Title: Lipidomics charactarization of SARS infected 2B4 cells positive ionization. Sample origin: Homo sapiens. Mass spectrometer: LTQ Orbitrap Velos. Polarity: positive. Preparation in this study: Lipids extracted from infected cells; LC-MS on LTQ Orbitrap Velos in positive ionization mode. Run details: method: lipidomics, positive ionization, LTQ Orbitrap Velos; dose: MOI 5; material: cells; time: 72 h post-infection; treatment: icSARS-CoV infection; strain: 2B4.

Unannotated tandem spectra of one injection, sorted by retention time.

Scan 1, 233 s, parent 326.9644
89.0580	30
132.9985	100
177.0648	62
221.0861	41
239.1096	29
250.9363	15
265.1227	10
283.1504	24
309.1589	26

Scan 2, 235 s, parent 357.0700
91.0571	18
108.0438	14
268.9933	4
270.9743	6
285.0083	24
286.0080	17
287.0055	100
357.0651	84

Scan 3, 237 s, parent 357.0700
115.0248	7
133.0727	8
207.1528	8
245.1794	13
265.2493	4
267.1150	20
268.1391	7
268.9789	37
270.0444	6
283.2332	7
286.9262	4
297.0671	7
311.2450	7
313.2404	5
315.1927	6
321.3916	6
329.2123	6
339.1316	100
340.2460	11
341.0936	12
347.6839	16
349.2653	5

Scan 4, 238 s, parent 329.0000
89.1095	9
133.0403	33
134.0648	21
135.0897	7
174.9269	12
177.0264	24
178.0760	19
179.0341	6
222.1719	8
223.1299	5
239.2993	6
240.1292	8
241.1778	4
250.9779	52
252.1334	4
252.9900	100
266.1670	6
273.1302	4
284.1816	12
310.1624	21
311.1710	42
312.1815	5

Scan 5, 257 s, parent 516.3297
102.1274	100
107.9663	32
158.9632	18

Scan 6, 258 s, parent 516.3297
379.8896	65
380.8574	8
403.1821	4
415.3064	10
417.6948	5
430.9532	69
431.9107	6
455.2985	4
456.2594	4
457.4797	4
460.3062	7
471.3746	7
472.4436	6
480.1154	10
481.1911	13
489.8894	4
494.0864	4
498.2103	43
499.3296	100
504.5555	6
507.0242	12
507.8040	9

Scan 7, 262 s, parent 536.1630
149.0443	44
167.0547	14
221.0834	10
223.0627	10
239.0938	5
281.0500	64
299.0605	100
341.0162	7
344.9750	26
359.0271	14
415.0346	34

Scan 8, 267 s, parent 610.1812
149.0441	13
167.0547	4
221.0833	26
239.0936	14
281.0499	13
285.0083	35
299.0603	19
344.9750	5
355.0681	100
400.9826	9
415.0343	8
418.9935	6

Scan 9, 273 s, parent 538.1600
149.0442	71
151.0411	22
167.0546	22
221.0831	12
281.0498	47
282.0500	24
283.0468	60
299.0601	88
300.0607	40
301.0573	100
343.0134	11
344.9722	10
345.9768	12
346.9724	36
359.0276	8
361.0243	19
415.0319	9
416.0339	9
417.0324	60
460.9495	13
521.9167	22
522.9143	18

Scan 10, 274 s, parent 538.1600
280.9973	8
282.0159	4
283.0068	12
505.0899	36
520.3912	14
521.1378	100

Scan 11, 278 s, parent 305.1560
122.0875	7
205.0147	7
207.1223	6
215.1673	4
219.1908	4
241.1034	5
247.2254	4
249.2454	7
259.2077	10
263.1034	8
275.1273	9
286.3231	11
287.2026	100
288.1323	5

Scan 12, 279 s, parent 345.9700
108.0439	58
239.0802	5
268.9771	24
270.9559	10
310.0394	24
328.0494	100

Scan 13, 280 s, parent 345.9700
108.0857	4
327.2830	19
328.0628	100
329.1194	25

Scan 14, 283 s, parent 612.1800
91.0572	7
149.0441	20
221.0834	27
222.0833	7
223.0797	12
239.0937	14
241.0900	9
281.0503	13
283.0468	10
285.0081	30
286.0080	13
287.0049	26
299.0598	18
300.0620	9
301.0568	16
306.8506	7
346.9753	7
355.0681	63
356.0682	37
357.0654	100
402.9824	12
417.0332	11

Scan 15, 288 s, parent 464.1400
100.0181	11
116.1230	10
129.8810	15
155.9019	14
164.9191	23
166.0220	12
180.8938	40
214.1357	11
224.9647	11
228.0169	16
254.0378	12
268.7086	17
322.8246	100
346.2114	12
404.9366	86
446.0005	27

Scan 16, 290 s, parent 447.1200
417.2333	5
429.2173	18
430.2522	13
431.0746	100
437.9152	4

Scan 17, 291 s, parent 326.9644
98.9840	19
133.0498	4
133.0855	78
134.0889	4
174.9915	5
177.1115	12
221.1004	4
221.1383	3
308.0605	3
326.9621	100

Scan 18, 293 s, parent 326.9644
89.0500	29
133.0425	100
174.9497	10
177.1098	56
221.0775	53
239.0732	25
250.9639	84
265.1544	9
283.1497	20
308.2135	9
309.1573	96
310.1031	19
318.1194	10

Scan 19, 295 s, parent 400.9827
201.1048	18
251.2036	5
254.9039	6
299.1736	17
300.2339	48
301.1061	26
322.9696	5
327.0742	10
329.1209	21
331.3833	6
341.1727	17
355.2078	7
356.3828	7
357.2861	10
365.2260	17
371.1229	32
373.0721	5
382.3192	21
383.2265	100
384.2888	41
386.0109	33
395.1767	9

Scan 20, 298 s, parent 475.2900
363.2437	15
416.2038	7
419.2411	100
457.2596	16
458.3246	13
466.5556	5

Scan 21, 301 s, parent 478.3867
371.2403	7
377.2022	7
418.2058	6
443.2714	6
448.2581	22
460.2078	35
461.1768	100
462.0681	6
469.0260	7
469.7407	6
470.3779	8

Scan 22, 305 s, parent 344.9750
314.9376	4
326.2351	12
327.1377	100
328.1609	94
329.0860	8

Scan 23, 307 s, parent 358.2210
238.1203	5
299.0777	11
316.8921	6
340.1350	24
341.1825	100

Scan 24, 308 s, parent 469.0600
335.0013	16
355.0351	100
451.2950	12

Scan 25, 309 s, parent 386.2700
133.0853	4
136.9193	4
164.9196	12
198.9007	39
214.8779	4
216.9112	72
234.9217	23
292.8372	100
292.8866	11
310.8477	69
310.8975	36
328.8581	19
328.9081	51
344.9745	22
346.9215	13
368.0265	5

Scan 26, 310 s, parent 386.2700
273.0035	12
291.9523	6
292.9073	100
310.9118	39
325.9517	17
326.9829	18
344.8977	12
345.8959	5
367.9774	8
369.2025	42

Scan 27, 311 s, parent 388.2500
274.0480	4
293.9300	7
294.9916	7
346.9339	15
347.8633	22
370.0533	8
371.2404	100

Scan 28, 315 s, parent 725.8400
684.1843	5
684.8388	100
702.8006	24
707.8859	5
708.8149	16

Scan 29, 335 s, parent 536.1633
149.0442	43
167.0546	15
221.0834	11
223.0626	11
239.0940	5
281.0498	64
299.0604	100
324.8862	5
341.0159	7
344.9747	25
359.0268	14
376.8841	4
395.8559	12
415.0344	35
418.8720	5

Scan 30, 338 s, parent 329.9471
163.1012	4
252.0336	5
253.0373	5
254.0282	9
288.8698	52
299.0385	4
306.9792	7
311.3014	29
312.0714	100
313.0769	19
321.2591	6

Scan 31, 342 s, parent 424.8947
158.8975	100
311.0597	5
330.8839	11
383.7797	12
406.0957	11
407.0942	24
408.0612	5
415.9057	5

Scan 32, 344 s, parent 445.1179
91.0571	16
133.0640	17
149.0442	58
149.0596	15
158.9631	81
167.0546	13
225.0420	16
232.9392	14
233.9388	25
250.9498	16
251.9496	34
286.8563	14
292.8894	16
302.8717	14
304.8675	100
324.9851	25
325.8870	20
327.8832	13
341.0167	34
359.0266	65
380.8433	16
398.8539	81

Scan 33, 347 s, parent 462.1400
115.9636	11
119.0851	13
205.9562	13
229.9559	19
248.9150	12
268.9202	20
274.8788	17
291.9375	100
292.8898	22
309.9482	26
344.9003	17
362.9074	69
367.9165	25
368.8643	13
380.9174	22
385.9243	27
386.8749	65
402.9609	86
404.9424	40
420.9709	24
426.9952	14
444.0250	86

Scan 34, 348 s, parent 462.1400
347.9576	7
367.8662	44
369.0125	6
385.9089	8
402.9935	5
420.0036	5
420.8647	40
427.2079	14
438.8914	6
444.1522	58
445.0572	100
445.8617	6

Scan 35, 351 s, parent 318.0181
106.0858	95
107.0893	22
151.0721	100
195.1742	16
213.1837	21
299.2421	17
299.3138	14
300.2518	73

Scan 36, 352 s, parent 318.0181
150.9667	8
221.1475	4
254.0855	4
271.1429	4
277.0040	4
283.2145	6
299.1687	16
300.2084	100
301.0874	22

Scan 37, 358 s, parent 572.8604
383.3464	9
402.1956	5
437.0646	6
441.2031	5
454.2518	5
459.0559	26
478.9066	29
487.4556	6
501.1825	7
513.0732	6
527.1658	7
531.0980	5
531.9169	19
537.1930	12
542.9089	11
543.5604	5
544.7727	5
554.2847	24
555.1015	100
556.0804	37
561.1133	10
563.9040	37

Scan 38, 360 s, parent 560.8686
158.9676	100
403.1911	5
424.7836	12
446.8763	41
449.2295	9
466.8405	18
489.2446	14
501.0190	9
503.2806	7
515.0120	6
517.2388	15
519.8428	22
525.1943	24
530.7332	7
531.4189	18
533.2792	6
539.6492	6
542.7578	45
543.3644	77
544.2607	58
551.5795	11
552.4278	11

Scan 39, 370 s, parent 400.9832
201.0634	18
251.1445	9
286.9535	13
300.1633	25
301.1509	22
306.9529	12
311.2674	10
327.2397	19
329.1378	14
331.2115	11
340.9676	19
355.2817	9
358.9276	9
359.9345	25
365.2743	11
371.1434	33
382.3221	25
383.1770	100
384.0711	44
385.9472	25
392.0654	13
392.8043	14

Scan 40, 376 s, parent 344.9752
250.8743	10
273.1483	5
285.0529	5
288.2458	4
309.2159	5
326.0807	19
327.1169	100
328.1932	20
328.9479	18

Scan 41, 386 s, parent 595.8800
108.0439	100
129.8709	8
178.8871	8
184.0723	11
249.2986	10
257.9123	7
263.9543	9
337.7729	7
453.5279	9
474.9870	8
502.1061	11
520.9142	18

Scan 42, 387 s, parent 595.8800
482.0603	9
501.9903	7
503.0977	4
554.8411	100
565.3239	4
572.8063	18
577.3218	8
578.2438	39
579.0688	53
586.6571	8

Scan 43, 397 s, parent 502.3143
361.2870	25
388.1418	10
389.1186	7
407.9181	6
415.1996	8
458.3669	5
459.2658	4
459.9885	6
460.9561	40
461.9267	39
467.1930	6
472.3237	6
478.7368	6
479.8402	8
484.2142	47
485.2287	100
485.9448	16
493.4998	22

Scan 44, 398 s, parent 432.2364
209.0177	6
210.8785	8
318.9008	18
319.9169	8
320.8768	89
321.9546	13
322.8864	58
343.1009	5
344.0051	17
397.2121	13
402.2303	8
414.2092	41
415.1916	100
422.8847	5
423.7432	4

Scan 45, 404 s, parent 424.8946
158.9261	100
311.0304	6
331.0086	9
383.9886	8
388.1784	4
389.2459	6
406.1627	34
407.1548	53
408.1048	8

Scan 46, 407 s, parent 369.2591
165.0781	21
195.0484	20
209.0519	22
241.1097	5
247.1387	9
255.1484	87
275.0990	5
277.2200	7
281.0225	11
299.1653	100
309.0741	5
323.2064	8
327.1572	11
351.1827	36
352.1225	7

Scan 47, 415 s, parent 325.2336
165.0542	7
209.0856	8
211.1070	37
255.1036	100
279.1440	6
307.1390	12

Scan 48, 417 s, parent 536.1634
91.0572	5
149.0442	54
167.0547	16
221.0836	12
223.0627	8
225.0420	6
239.0939	5
281.0499	66
299.0605	100
326.9642	5
341.0159	6
344.9748	34
359.0270	11
415.0344	14
520.9149	14

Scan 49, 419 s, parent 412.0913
227.1122	6
298.1164	10
323.2152	30
329.9874	32
342.1971	10
349.2631	5
352.0511	8
356.1530	6
366.3164	8
368.2873	7
369.3032	6
370.2158	8
371.0358	13
377.1657	14
380.3138	6
382.2155	5
384.0940	10
393.3524	19
394.3087	90
395.1449	100
402.7209	18
403.9391	13

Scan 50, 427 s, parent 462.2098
420.9223	6
427.1574	11
444.3192	32
445.1867	100

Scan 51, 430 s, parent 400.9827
133.0583	6
201.1264	14
213.1100	6
227.1155	6
255.1541	7
287.0296	11
299.1547	11
300.1438	13
301.1244	9
311.0957	11
328.1431	6
329.2118	18
343.2282	6
345.0862	7
355.1629	20
359.9526	7
365.1310	17
371.2124	28
382.3861	15
383.1884	100
384.1446	27
385.9464	25

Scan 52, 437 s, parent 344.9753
285.1659	5
288.2904	7
299.1419	4
309.1602	5
315.0823	4
326.1025	28
327.1243	100
328.3109	21
329.0298	8

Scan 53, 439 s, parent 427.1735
119.0663	18
129.0357	7
131.0232	48
133.0028	21
147.0004	14
149.0671	12
237.1090	8
259.0750	6
263.1217	60
277.1047	20
279.1112	16
281.1366	32
293.0844	16
313.0822	9
314.8524	7
337.1729	10
338.2509	5
383.2147	9
385.9345	6
391.1728	6
409.1565	100
410.1463	14

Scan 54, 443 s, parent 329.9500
163.0556	4
187.1771	5
215.2093	5
219.1866	5
229.1884	6
251.0960	5
252.0711	5
253.2011	11
254.0199	20
255.1660	8
270.1693	10
271.2213	5
273.2566	5
283.2869	12
284.2569	5
285.2689	8
288.9843	34
295.1352	7
301.2599	7
311.1720	100
312.1214	91
313.0900	72

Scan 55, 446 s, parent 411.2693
133.0664	9
185.0634	19
221.1073	7
261.1785	7
265.1435	15
271.2299	7
297.0861	8
307.2350	6
317.2012	8
321.2976	6
329.1827	7
351.2035	11
365.2211	66
367.3483	9
369.2518	14
369.9578	5
375.2618	11
381.2206	6
383.2203	11
393.2146	100
394.1920	18
402.6776	9

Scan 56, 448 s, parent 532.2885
418.1207	14
419.1141	10
445.2671	16
471.4165	12
472.3431	14
473.4670	9
487.3054	13
488.3217	12
491.0390	15
491.8658	13
497.3633	28
501.4150	14
502.3338	49
504.0602	15
505.2500	9
513.3832	11
514.2980	100
515.2460	99
516.1707	17
521.8770	11
523.3772	67
524.3217	22

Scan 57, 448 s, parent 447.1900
119.0850	100
120.0884	39
121.0922	7
123.0806	5
131.0481	7
132.0521	4
133.0642	32
134.0680	8
135.0790	6
149.0590	36
150.0624	24
151.0736	13
158.9628	5
233.1500	5
251.1592	6
361.0272	6
405.9441	6

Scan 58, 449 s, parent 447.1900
119.0151	26
120.1073	13
121.0516	5
133.0281	5
158.9783	4
174.9543	7
221.1172	5
279.0722	5
283.1278	4
289.1102	7
311.1922	4
332.9695	6
342.9876	7
401.1469	6
405.8194	10
411.2123	10
417.0672	9
429.1667	79
430.1266	22
431.1020	100

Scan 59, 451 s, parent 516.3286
379.8274	12
402.0775	6
402.9935	8
431.0316	10
453.1050	7
454.1985	6
455.0930	8
456.0199	23
460.3683	11
470.2875	7
472.2695	9
474.8469	61
475.8852	32
480.2796	8
481.1911	19
486.2373	16
492.8329	11
493.9020	8
498.2420	63
499.1812	100
499.8629	17
507.4944	38

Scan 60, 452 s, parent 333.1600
196.1059	21
213.0212	38
239.0557	4
255.0132	5
263.2343	5
273.0857	7
277.1255	4
284.3219	5
287.1220	18
289.1454	7
290.2625	4
291.2720	5
292.0456	4
297.2338	7
315.0510	49
316.1147	100

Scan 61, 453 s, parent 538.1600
149.0443	68
151.0408	20
167.0546	18
223.0629	16
281.0500	60
282.0500	26
283.0472	72
299.0604	90
300.0609	42
301.0572	100
344.9731	13
345.9744	13
346.9711	32
361.0244	19
378.8850	14
417.0324	62
460.9489	92
462.9242	12
478.9609	30
520.0221	41
521.9150	74
522.9130	46

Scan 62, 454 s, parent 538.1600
281.0256	8
283.0769	9
477.9138	7
496.9076	7
505.1180	34
519.4906	7
520.1962	30
521.1329	100
521.9139	5

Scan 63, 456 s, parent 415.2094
119.0309	100
126.9649	7
132.9825	5
277.0500	7
279.1353	4
295.0891	27
397.1918	11
